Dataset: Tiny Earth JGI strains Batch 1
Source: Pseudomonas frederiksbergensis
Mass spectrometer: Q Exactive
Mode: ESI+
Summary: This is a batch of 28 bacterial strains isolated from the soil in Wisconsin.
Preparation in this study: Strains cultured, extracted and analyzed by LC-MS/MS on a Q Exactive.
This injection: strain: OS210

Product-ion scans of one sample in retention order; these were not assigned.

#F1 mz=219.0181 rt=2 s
mz_array <- c(95.050, 98.976, 116.987, 132.959, 134.997, 141.001, 177.008, 177.035, 191.973, 195.018)
intensity_array <- c(24, 999, 609, 23, 216, 84, 174, 156, 21, 26)

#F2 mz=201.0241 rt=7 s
mz_array <- c(126.987, 130.982, 140.953, 142.982, 144.998, 158.964, 158.977, 164.953, 168.998, 187.009)
intensity_array <- c(25, 86, 31, 25, 999, 30, 34, 39, 177, 901)

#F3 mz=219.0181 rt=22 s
mz_array <- c(56.966, 95.050, 98.976, 116.987, 132.959, 134.997, 141.001, 159.024, 177.008, 177.034, 195.018)
intensity_array <- c(22, 28, 999, 588, 21, 206, 60, 21, 145, 145, 22)

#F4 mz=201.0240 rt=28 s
mz_array <- c(130.982, 144.998, 158.964, 164.953, 168.998, 187.009)
intensity_array <- c(66, 999, 38, 36, 217, 981)

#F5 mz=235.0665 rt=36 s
mz_array <- c(57.071, 101.009, 110.072, 119.019, 132.959, 137.030, 143.019, 145.076, 150.969, 161.030, 179.041, 179.107, 192.975, 203.040, 221.051)
intensity_array <- c(38, 177, 32, 680, 102, 77, 96, 22, 30, 999, 708, 139, 24, 41, 73)

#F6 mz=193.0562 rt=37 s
mz_array <- c(98.976, 101.009, 119.019, 132.959, 133.035, 137.030, 143.019, 150.969, 161.030, 165.078, 174.969, 175.046, 179.041)
intensity_array <- c(33, 268, 999, 514, 83, 185, 49, 499, 959, 93, 62, 39, 604)

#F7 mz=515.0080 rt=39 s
mz_array <- c(104.993, 186.996, 268.999)
intensity_array <- c(999, 860, 637)

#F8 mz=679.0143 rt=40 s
mz_array <- c(104.993, 186.996, 268.999, 351.002, 433.006)
intensity_array <- c(593, 810, 999, 59, 136)

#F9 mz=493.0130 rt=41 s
mz_array <- c(104.993, 186.996, 247.005, 268.999, 329.008)
intensity_array <- c(999, 205, 708, 53, 276)

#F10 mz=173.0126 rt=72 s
mz_array <- c(70.066, 86.097, 98.976, 111.044, 112.992, 116.967, 116.986, 122.942, 130.982, 134.997, 140.953, 144.998, 149.012, 154.982, 155.071, 155.082, 156.998, 158.964, 159.013)
intensity_array <- c(24, 48, 136, 62, 95, 86, 79, 83, 999, 49, 20, 101, 21, 25, 49, 22, 60, 22, 655)

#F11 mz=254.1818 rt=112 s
mz_array <- c(125.071, 167.118, 194.129, 195.113, 237.135)
intensity_array <- c(25, 56, 125, 999, 55)

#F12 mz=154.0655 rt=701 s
mz_array <- c(58.996, 67.995, 120.895, 140.035, 154.066)
intensity_array <- c(51, 45, 55, 63, 999)
